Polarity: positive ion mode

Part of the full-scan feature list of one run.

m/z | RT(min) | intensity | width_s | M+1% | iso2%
565.313 | 7.79 | 3.1e3 | 12 | - | -
510.354 | 7.79 | 5.9e3 | 3 | 27 | -
384.306 | 7.79 | 3.6e3 | 6 | - | -
560.407 | 7.79 | 3.6e3 | 2 | - | -
584.473 | 7.80 | 5.7e3 | 3 | 35 | -
709.492 | 7.80 | 4.9e3 | 14 | 28 | -
280.095 | 7.80 | 4.5e3 | 15 | - | -
574.384 | 7.80 | 1.5e4 | 5 | 27 | -
331.262 | 7.81 | 2.3e4 | 3 | 22 | -
623.314 | 7.81 | 1.1e4 | 20 | - | -
362.239 | 7.81 | 5.6e3 | 24 | - | -
481.209 | 7.81 | 4.1e3 | 3 | - | -
441.251 | 7.82 | 1.8e4 | 3 | 23 | -
540.447 | 7.82 | 7.1e3 | 4 | 23 | -
280.098 | 7.82 | 4.6e3 | 3 | - | -
385.262 | 7.82 | 3.6e3 | 1 | 53 | -
91.009 | 7.82 | 3.6e3 | 23 | - | -
554.412 | 7.82 | 3.1e3 | 3 | - | -
536.370 | 7.82 | 2.1e4 | 4 | - | -
376.274 | 7.82 | 1.0e4 | 2 | 48 | -
283.265 | 7.82 | 8.1e3 | 2 | 22 | -
227.627 | 7.82 | 4.0e3 | 3 | 44 | -
545.400 | 7.82 | 3.6e3 | 3 | - | -
534.390 | 7.82 | 3.2e3 | 23 | - | -
558.353 | 7.83 | 9.9e3 | 4 | - | -
822.463 | 7.83 | 9.8e3 | 3 | 57 | 21
104.107 | 7.83 | 9.5e3 | 7 | - | -
447.251 | 7.83 | 7.3e3 | 8 | 25 | -
743.559 | 7.83 | 4.2e3 | 3 | 55 | -
765.540 | 7.83 | 3.5e3 | 3 | 62 | -
494.316 | 7.83 | 1.0e4 | 24 | - | -
501.374 | 7.83 | 5.3e3 | 4 | 36 | -
583.323 | 7.83 | 4.3e3 | 17 | 31 | -
559.369 | 7.83 | 3.5e3 | 3 | - | -
580.335 | 7.83 | 3.0e3 | 5 | - | -
496.420 | 7.84 | 4.5e3 | 3 | - | -
645.299 | 7.84 | 3.9e3 | 18 | 31 | -
469.232 | 7.84 | 3.2e3 | 6 | - | -
515.356 | 7.84 | 3.5e3 | 29 | - | -
624.316 | 7.84 | 3.1e3 | 13 | - | -
289.254 | 7.85 | 1.6e4 | 2 | - | -
345.210 | 7.85 | 1.1e4 | 3 | 18 | -
419.214 | 7.85 | 9.1e3 | 3 | 21 | -
457.349 | 7.85 | 6.9e3 | 4 | 38 | -
768.583 | 7.85 | 5.0e3 | 4 | - | -
487.203 | 7.85 | 4.7e3 | 4 | - | -
835.668 | 7.85 | 3.7e3 | 3 | - | -
367.184 | 7.85 | 3.3e3 | 3 | - | -
421.228 | 7.85 | 3.1e3 | 3 | - | -
371.101 | 7.87 | 1.1e4 | 2 | 35 | 29
355.070 | 7.87 | 9.4e3 | 2 | 32 | -
539.347 | 7.87 | 6.0e3 | 3 | - | -
605.552 | 7.87 | 6.0e3 | 6 | - | -
248.055 | 7.87 | 3.6e3 | 10 | - | -
559.131 | 7.87 | 2.1e4 | 3 | 45 | 31
406.265 | 7.87 | 8.3e3 | 34 | - | -
111.020 | 7.88 | 5.3e3 | 14 | - | -
445.335 | 7.88 | 5.3e3 | 76 | - | -
100.511 | 7.89 | 6.2e3 | 24 | - | -
167.988 | 7.89 | 5.2e3 | 85 | - | -
473.263 | 7.89 | 3.1e3 | 4 | - | -
69.994 | 7.89 | 4.5e3 | 24 | - | -
218.151 | 7.89 | 4.5e3 | 12 | - | -
665.464 | 7.90 | 8.5e3 | 85 | 26 | -
461.273 | 7.90 | 3.1e3 | 8 | - | -
489.360 | 7.90 | 8.9e3 | 74 | - | -
100.957 | 7.90 | 7.1e3 | 25 | - | -
142.989 | 7.90 | 6.5e3 | 20 | - | -
89.507 | 7.90 | 3.7e3 | 39 | - | -
99.513 | 7.91 | 1.4e4 | 25 | - | -
165.990 | 7.91 | 1.1e4 | 98 | - | -
98.961 | 7.91 | 1.7e4 | 25 | - | -
280.095 | 7.91 | 4.5e3 | 3 | - | -
140.996 | 7.92 | 1.5e4 | 26 | - | -
236.073 | 7.92 | 5.0e3 | 4 | - | -
186.980 | 7.92 | 6.2e3 | 24 | - | -
384.309 | 7.92 | 4.3e3 | 4 | - | -
103.956 | 7.93 | 1.9e4 | 27 | - | -
91.505 | 7.93 | 1.6e4 | 25 | - | -
565.362 | 7.93 | 3.4e3 | 2 | 36 | -
229.142 | 7.93 | 8.3e3 | 5 | - | -
653.316 | 7.93 | 6.1e3 | 3 | 35 | -
217.104 | 7.94 | 1.2e4 | 12 | - | -
118.122 | 7.94 | 1.2e4 | 3 | - | -
472.361 | 7.94 | 1.1e4 | 12 | 34 | -
133.067 | 7.94 | 3.1e3 | 4 | - | -
134.117 | 7.94 | 5.1e3 | 62 | - | -
247.167 | 7.94 | 4.9e3 | 5 | 19 | -
145.953 | 7.94 | 4.2e3 | 16 | - | -
428.334 | 7.95 | 1.0e4 | 12 | 26 | -
143.959 | 7.95 | 9.7e3 | 24 | - | -
184.986 | 7.95 | 1.7e4 | 24 | - | -
667.556 | 7.95 | 8.7e3 | 3 | - | -
341.305 | 7.95 | 3.2e3 | 11 | - | -
111.092 | 7.96 | 5.5e3 | 4 | - | -
229.139 | 7.96 | 8.8e3 | 4 | - | -
245.099 | 7.96 | 3.6e3 | 11 | - | -
538.332 | 7.97 | 2.3e4 | 6 | - | -
604.433 | 7.97 | 5.2e3 | 11 | - | -
217.104 | 7.98 | 1.1e4 | 4 | - | -
220.026 | 7.98 | 4.8e3 | 11 | - | -
384.306 | 7.98 | 4.1e3 | 4 | - | -
408.333 | 7.99 | 4.9e3 | 2 | - | -
190.107 | 7.99 | 3.8e3 | 23 | - | -
460.270 | 7.99 | 5.6e3 | 12 | - | -
315.194 | 8.00 | 3.7e3 | 12 | - | -
310.311 | 8.01 | 1.2e4 | 1 | - | -
312.321 | 8.01 | 9.1e3 | 3 | - | -
241.883 | 8.01 | 8.3e3 | 2 | - | -
366.369 | 8.01 | 7.8e3 | 1 | - | -
393.213 | 8.01 | 7.1e3 | 2 | - | -
132.054 | 8.01 | 3.4e3 | 2 | - | -
564.340 | 8.01 | 1.3e4 | 4 | 36 | -
387.197 | 8.01 | 9.4e3 | 4 | 22 | -
445.231 | 8.01 | 9.3e3 | 3 | 24 | -
371.227 | 8.01 | 5.3e3 | 3 | 41 | -
513.218 | 8.01 | 5.0e3 | 4 | 26 | -
414.273 | 8.01 | 4.6e3 | 6 | - | -
530.207 | 8.01 | 3.8e3 | 4 | - | -
462.218 | 8.01 | 3.4e3 | 4 | - | -
406.537 | 8.02 | 1.2e4 | 3 | - | -
118.065 | 8.02 | 1.1e4 | 15 | - | -
360.324 | 8.02 | 5.9e3 | 8 | - | -
321.315 | 8.02 | 3.4e3 | 6 | - | -
248.059 | 8.02 | 3.4e3 | 3 | - | -
133.063 | 8.02 | 3.2e3 | 13 | - | -
518.355 | 8.02 | 5.6e3 | 7 | - | -
400.304 | 8.02 | 4.6e3 | 74 | - | -
786.600 | 8.02 | 4.3e3 | 14 | - | -
145.955 | 8.02 | 4.1e3 | 9 | - | -
349.186 | 8.02 | 3.6e3 | 5 | - | -
422.303 | 8.03 | 1.6e4 | 7 | 23 | 11
709.497 | 8.03 | 4.6e3 | 3 | 27 | -
284.910 | 8.03 | 4.2e3 | 40 | - | -
190.110 | 8.03 | 3.8e3 | 3 | - | -
327.198 | 8.03 | 3.2e3 | 18 | - | -
177.116 | 8.03 | 3.1e3 | 7 | - | -
473.367 | 8.03 | 3.1e3 | 3 | - | -
217.107 | 8.04 | 1.2e4 | 2 | - | -
384.310 | 8.04 | 3.9e3 | 2 | - | -
124.202 | 8.04 | 4.1e3 | 11 | - | -
384.303 | 8.04 | 4.0e3 | 4 | - | -
280.098 | 8.05 | 4.7e3 | 3 | - | -
709.488 | 8.05 | 4.4e3 | 2 | - | -
788.615 | 8.06 | 1.1e4 | 23 | - | -
471.331 | 8.06 | 4.7e3 | 38 | - | -
515.356 | 8.07 | 3.4e3 | 7 | - | -
560.407 | 8.08 | 1.4e4 | 8 | 37 | -
564.438 | 8.08 | 1.3e4 | 4 | 32 | -
393.221 | 8.08 | 7.4e3 | 3 | 25 | -
301.210 | 8.08 | 5.2e3 | 2 | - | -
437.192 | 8.09 | 1.8e4 | 8 | - | -
393.216 | 8.09 | 8.6e3 | 3 | 21 | -
449.142 | 8.09 | 4.5e3 | 2 | - | -
517.125 | 8.09 | 4.0e3 | 2 | - | -
369.198 | 8.09 | 3.9e3 | 2 | - | -
352.196 | 8.09 | 3.8e3 | 3 | - | -
659.375 | 8.09 | 3.8e3 | 2 | - | -
301.215 | 8.09 | 3.7e3 | 2 | - | -
248.055 | 8.09 | 3.5e3 | 2 | - | -
282.281 | 8.10 | 3.1e3 | 6 | - | -
280.095 | 8.11 | 3.9e3 | 3 | - | -
605.546 | 8.11 | 3.2e3 | 5 | - | -
546.393 | 8.13 | 1.2e4 | 5 | 31 | 11
584.404 | 8.13 | 3.9e3 | 2 | - | -
217.104 | 8.13 | 1.2e4 | 5 | - | -
794.599 | 8.13 | 1.1e4 | 5 | 45 | 57
568.372 | 8.13 | 1.0e4 | 4 | 49 | 12
226.952 | 8.13 | 9.3e3 | 6 | - | -
713.442 | 8.13 | 6.6e3 | 35 | 40 | -
218.151 | 8.13 | 5.9e3 | 5 | - | -
703.557 | 8.13 | 5.9e3 | 3 | 46 | -
631.460 | 8.13 | 5.1e3 | 3 | - | -
804.549 | 8.13 | 5.0e3 | 4 | 29 | -
396.215 | 8.13 | 4.6e3 | 3 | - | -
365.136 | 8.13 | 4.5e3 | 40 | - | -
779.389 | 8.13 | 4.2e3 | 3 | 41 | 47
190.109 | 8.13 | 3.8e3 | 7 | - | -
588.433 | 8.13 | 3.3e3 | 3 | - | -
463.202 | 8.14 | 2.3e4 | 4 | 18 | -
625.391 | 8.14 | 2.1e4 | 37 | 34 | -
835.663 | 8.14 | 2.0e4 | 6 | - | -
339.183 | 8.14 | 1.9e4 | 5 | 18 | 38
158.964 | 8.14 | 1.3e4 | 7 | - | -
378.209 | 8.14 | 1.2e4 | 5 | 24 | -
769.584 | 8.14 | 1.1e4 | 5 | 36 | -
836.650 | 8.14 | 9.6e3 | 4 | - | -
247.241 | 8.14 | 8.5e3 | 3 | 23 | -
469.229 | 8.14 | 7.8e3 | 3 | 21 | -
441.297 | 8.14 | 7.8e3 | 7 | 27 | -
236.070 | 8.14 | 7.8e3 | 26 | - | -
711.407 | 8.14 | 7.3e3 | 3 | 45 | -
754.538 | 8.14 | 6.1e3 | 5 | - | -
557.218 | 8.14 | 5.5e3 | 9 | 27 | -
475.155 | 8.14 | 5.3e3 | 4 | - | -
610.418 | 8.14 | 5.0e3 | 3 | 39 | -
543.146 | 8.14 | 4.8e3 | 4 | 28 | 43
438.196 | 8.14 | 4.7e3 | 9 | - | -
590.354 | 8.14 | 3.2e3 | 3 | - | -
518.325 | 8.14 | 3.2e3 | 3 | - | -
236.073 | 8.14 | 7.9e3 | 7 | - | -
725.550 | 8.14 | 7.7e3 | 4 | 40 | 26
283.265 | 8.14 | 6.9e3 | 3 | - | -
643.257 | 8.14 | 6.3e3 | 10 | 29 | -
806.561 | 8.14 | 6.3e3 | 4 | 35 | -
753.581 | 8.14 | 5.8e3 | 4 | - | -
850.554 | 8.14 | 5.3e3 | 7 | - | -
551.232 | 8.14 | 5.1e3 | 4 | 29 | -
766.569 | 8.14 | 4.8e3 | 4 | 36 | -
670.418 | 8.14 | 4.7e3 | 13 | - | -
455.317 | 8.14 | 4.2e3 | 9 | - | -
473.264 | 8.15 | 2.3e4 | 5 | 20 | -
651.566 | 8.15 | 2.2e4 | 3 | 41 | 10
461.265 | 8.15 | 1.8e4 | 10 | 23 | -
301.074 | 8.15 | 1.7e4 | 11 | - | -
337.104 | 8.15 | 1.1e4 | 39 | 21 | -
812.602 | 8.15 | 8.4e3 | 4 | - | -
433.271 | 8.15 | 7.9e3 | 15 | 29 | -
878.580 | 8.15 | 7.5e3 | 8 | 45 | 15
136.021 | 8.15 | 6.8e3 | 169 | - | -
756.546 | 8.15 | 5.7e3 | 4 | - | -
563.230 | 8.15 | 5.1e3 | 4 | - | -
742.571 | 8.15 | 5.0e3 | 5 | 40 | -
474.266 | 8.15 | 4.6e3 | 4 | - | -
837.666 | 8.15 | 4.2e3 | 2 | - | -
673.546 | 8.15 | 4.0e3 | 3 | 43 | -
563.427 | 8.15 | 3.9e3 | 3 | - | -
677.583 | 8.15 | 3.5e3 | 3 | 45 | -
274.273 | 8.15 | 3.4e3 | 3 | - | -
453.165 | 8.15 | 3.3e3 | 8 | - | -
604.433 | 8.15 | 3.2e3 | 3 | - | -
834.598 | 8.15 | 3.2e3 | 5 | - | -
349.184 | 8.15 | 5.5e3 | 56 | - | -
359.240 | 8.16 | 9.4e3 | 62 | - | -
384.206 | 8.17 | 3.6e3 | 4 | - | -
719.628 | 8.17 | 1.2e4 | 3 | 46 | 23
292.114 | 8.17 | 4.2e3 | 37 | - | -
450.291 | 8.18 | 1.2e4 | 66 | - | -
612.434 | 8.18 | 6.7e3 | 3 | 40 | -
158.154 | 8.18 | 4.6e3 | 83 | - | -
523.355 | 8.18 | 3.5e3 | 3 | - | -
697.261 | 8.18 | 3.2e3 | 2 | - | -
217.107 | 8.18 | 1.2e4 | 3 | - | -
365.300 | 8.19 | 4.1e3 | 4 | - | -
248.055 | 8.19 | 4.0e3 | 3 | - | -
354.284 | 8.20 | 8.4e3 | 70 | - | -
399.253 | 8.20 | 3.9e3 | 7 | - | -
351.287 | 8.21 | 1.5e4 | 3 | 22 | -
590.453 | 8.21 | 4.5e3 | 4 | 34 | -
515.359 | 8.21 | 3.1e3 | 19 | - | -
383.203 | 8.22 | 1.9e4 | 24 | - | -
494.566 | 8.22 | 1.2e4 | 4 | 33 | 7
350.281 | 8.22 | 5.1e3 | 3 | - | -
451.315 | 8.22 | 1.4e4 | 3 | 28 | -
149.082 | 8.23 | 6.1e3 | 51 | - | -
339.286 | 8.23 | 4.6e3 | 10 | - | -
399.250 | 8.23 | 4.1e3 | 19 | - | -
460.269 | 8.23 | 4.5e3 | 17 | - | -
471.330 | 8.24 | 4.2e3 | 3 | - | -
568.563 | 8.25 | 4.6e3 | 4 | 43 | -
248.059 | 8.25 | 4.2e3 | 7 | - | -
190.107 | 8.25 | 4.2e3 | 9 | - | -
271.154 | 8.25 | 3.1e3 | 4 | - | -
640.586 | 8.26 | 3.2e3 | 4 | 48 | -
204.124 | 8.26 | 3.1e3 | 47 | - | -
194.154 | 8.26 | 2.0e4 | 159 | - | -
610.575 | 8.26 | 5.8e3 | 4 | 38 | -
384.310 | 8.26 | 4.7e3 | 21 | - | -
327.198 | 8.26 | 3.3e3 | 17 | - | -
176.118 | 8.28 | 3.2e3 | 22 | - | -
425.214 | 8.29 | 1.8e4 | 63 | - | -
217.104 | 8.29 | 1.5e4 | 8 | - | -
473.263 | 8.29 | 1.4e4 | 9 | 23 | -
336.325 | 8.29 | 6.4e3 | 3 | 23 | -
280.098 | 8.29 | 5.1e3 | 14 | - | -
472.362 | 8.31 | 1.1e4 | 23 | - | -
428.336 | 8.31 | 1.0e4 | 23 | - | -
245.099 | 8.31 | 5.0e3 | 6 | - | -
299.139 | 8.31 | 3.1e3 | 3 | - | -
280.095 | 8.32 | 4.5e3 | 2 | - | -
384.304 | 8.32 | 3.7e3 | 3 | - | -
220.023 | 8.34 | 5.7e3 | 3 | 17 | -
788.612 | 8.34 | 5.3e3 | 6 | - | -
357.138 | 8.34 | 8.9e3 | 72 | - | -
236.073 | 8.34 | 6.6e3 | 5 | - | -
760.584 | 8.34 | 3.7e3 | 14 | - | -
516.386 | 8.35 | 6.4e3 | 24 | - | -
272.152 | 8.35 | 3.3e3 | 4 | - | -
429.336 | 8.35 | 3.1e3 | 4 | - | -
604.438 | 8.35 | 3.1e3 | 28 | - | -
247.167 | 8.36 | 7.5e3 | 9 | - | -
220.026 | 8.36 | 6.3e3 | 19 | - | -
245.102 | 8.36 | 4.8e3 | 4 | - | -
341.305 | 8.36 | 4.7e3 | 3 | - | -
218.151 | 8.36 | 4.4e3 | 13 | - | -
312.091 | 8.37 | 7.9e3 | 4 | 20 | 21
426.215 | 8.37 | 3.8e3 | 3 | - | -
421.235 | 8.37 | 3.8e3 | 8 | - | -
760.575 | 8.37 | 3.2e3 | 3 | - | -
633.148 | 8.38 | 1.8e4 | 2 | 49 | 38
371.101 | 8.38 | 3.4e3 | 3 | - | -
247.163 | 8.39 | 7.3e3 | 2 | - | -
339.289 | 8.39 | 3.1e3 | 5 | - | -
468.356 | 8.40 | 9.9e3 | 3 | 31 | -
508.579 | 8.40 | 3.2e3 | 6 | - | -
248.059 | 8.40 | 4.5e3 | 6 | - | -
190.110 | 8.41 | 4.6e3 | 3 | - | -
685.434 | 8.41 | 1.5e4 | 14 | 44 | -
522.595 | 8.41 | 1.4e4 | 4 | 41 | 9
607.251 | 8.42 | 1.4e4 | 3 | 35 | 8
585.271 | 8.42 | 1.3e4 | 2 | 32 | -
230.141 | 8.42 | 4.5e3 | 41 | - | -
585.266 | 8.42 | 1.5e4 | 3 | 28 | -
584.262 | 8.42 | 1.2e4 | 3 | - | -
709.508 | 8.42 | 8.4e3 | 16 | - | -
629.230 | 8.42 | 4.6e3 | 2 | 40 | -
245.099 | 8.43 | 4.8e3 | 3 | - | -
820.616 | 8.43 | 3.6e3 | 4 | 49 | -
663.452 | 8.44 | 1.5e4 | 15 | - | -
782.558 | 8.44 | 4.2e3 | 15 | - | -
218.148 | 8.44 | 4.2e3 | 5 | - | -
776.582 | 8.45 | 7.6e3 | 3 | 48 | -
781.547 | 8.45 | 4.0e3 | 2 | - | -
189.113 | 8.45 | 5.6e3 | 98 | - | -
217.107 | 8.46 | 1.8e4 | 6 | - | -
781.538 | 8.46 | 3.7e3 | 4 | - | -
732.558 | 8.46 | 1.4e4 | 3 | 43 | 11
737.511 | 8.46 | 6.8e3 | 3 | 40 | 14
220.023 | 8.46 | 6.4e3 | 6 | - | -
349.180 | 8.46 | 4.8e3 | 2 | - | -
638.605 | 8.46 | 4.3e3 | 4 | 45 | -
306.128 | 8.47 | 3.2e3 | 19 | - | -
567.377 | 8.47 | 3.1e3 | 3 | 34 | -
688.534 | 8.48 | 2.0e4 | 4 | 40 | 10
693.488 | 8.48 | 1.2e4 | 4 | 41 | 9
191.129 | 8.48 | 3.1e3 | 23 | - | -
672.536 | 8.49 | 3.9e3 | 2 | 40 | -
649.462 | 8.50 | 2.2e4 | 3 | 35 | 8
245.102 | 8.50 | 5.2e3 | 5 | - | -
284.295 | 8.51 | 2.4e4 | 1 | 22 | -
209.200 | 8.51 | 2.0e4 | 2 | - | -
332.333 | 8.51 | 1.8e4 | 2 | - | -
312.327 | 8.51 | 1.2e4 | 2 | - | -
366.372 | 8.51 | 8.3e3 | 2 | - | -
316.927 | 8.51 | 5.3e3 | 1 | - | -
382.315 | 8.51 | 3.6e3 | 2 | - | -
556.456 | 8.52 | 2.0e4 | 4 | 33 | 7
229.142 | 8.52 | 1.3e4 | 51 | - | -
628.515 | 8.52 | 7.1e3 | 4 | 39 | -
427.304 | 8.52 | 7.0e3 | 66 | - | -
243.944 | 8.52 | 4.9e3 | 3 | - | -
471.330 | 8.52 | 4.6e3 | 13 | - | -
788.612 | 8.52 | 3.6e3 | 12 | - | -
231.132 | 8.52 | 3.1e3 | 4 | - | -
584.487 | 8.52 | 1.2e4 | 4 | 35 | 9
540.460 | 8.52 | 9.6e3 | 4 | 38 | 8
512.428 | 8.52 | 6.4e3 | 4 | 33 | -
426.217 | 8.53 | 4.0e3 | 26 | - | -
175.098 | 8.53 | 3.1e3 | 66 | - | -
243.941 | 8.53 | 5.2e3 | 12 | - | -
360.905 | 8.53 | 3.0e3 | 19 | - | -
217.107 | 8.54 | 1.9e4 | 2 | - | -
261.130 | 8.54 | 1.5e4 | 44 | - | -
176.116 | 8.54 | 3.2e3 | 5 | - | -
245.099 | 8.55 | 5.0e3 | 4 | - | -
362.907 | 8.55 | 3.7e3 | 23 | - | -
163.098 | 8.55 | 5.8e3 | 77 | - | -
516.392 | 8.55 | 4.6e3 | 3 | - | -
190.109 | 8.56 | 4.2e3 | 35 | - | -
218.148 | 8.58 | 3.6e3 | 3 | - | -
429.239 | 8.59 | 1.3e4 | 4 | 24 | -
167.034 | 8.59 | 4.9e3 | 3 | - | -
149.024 | 8.59 | 1.7e4 | 4 | - | -
413.635 | 8.59 | 1.2e4 | 2 | - | -
121.028 | 8.60 | 4.9e3 | 4 | - | -
582.370 | 8.60 | 4.1e3 | 12 | 23 | -
550.629 | 8.63 | 8.8e3 | 5 | 47 | 11
235.043 | 8.64 | 3.6e3 | 5 | - | -
217.107 | 8.64 | 1.8e4 | 2 | - | -
406.268 | 8.64 | 7.4e3 | 6 | - | -
248.059 | 8.64 | 5.0e3 | 4 | - | -
427.300 | 8.65 | 4.7e3 | 13 | - | -
362.238 | 8.65 | 3.3e3 | 14 | - | -
504.360 | 8.66 | 1.1e4 | 3 | 33 | 7
459.300 | 8.66 | 9.8e3 | 3 | 38 | -
481.282 | 8.66 | 6.7e3 | 3 | 30 | -
403.237 | 8.66 | 4.5e3 | 4 | 30 | -
165.114 | 8.67 | 6.0e3 | 64 | - | -
306.133 | 8.67 | 3.1e3 | 2 | - | -
261.130 | 8.67 | 1.6e4 | 32 | - | -
152.118 | 8.67 | 3.4e3 | 5 | - | -
164.118 | 8.68 | 4.5e3 | 66 | - | -
243.944 | 8.69 | 4.1e3 | 3 | - | -
220.026 | 8.69 | 7.9e3 | 21 | 15 | -
428.334 | 8.70 | 5.0e3 | 18 | - | -
149.083 | 8.70 | 5.9e3 | 6 | - | -
230.141 | 8.70 | 4.4e3 | 26 | - | -
234.040 | 8.71 | 2.3e4 | 147 | - | -
306.128 | 8.71 | 3.1e3 | 15 | - | -
218.151 | 8.71 | 3.4e3 | 8 | - | -
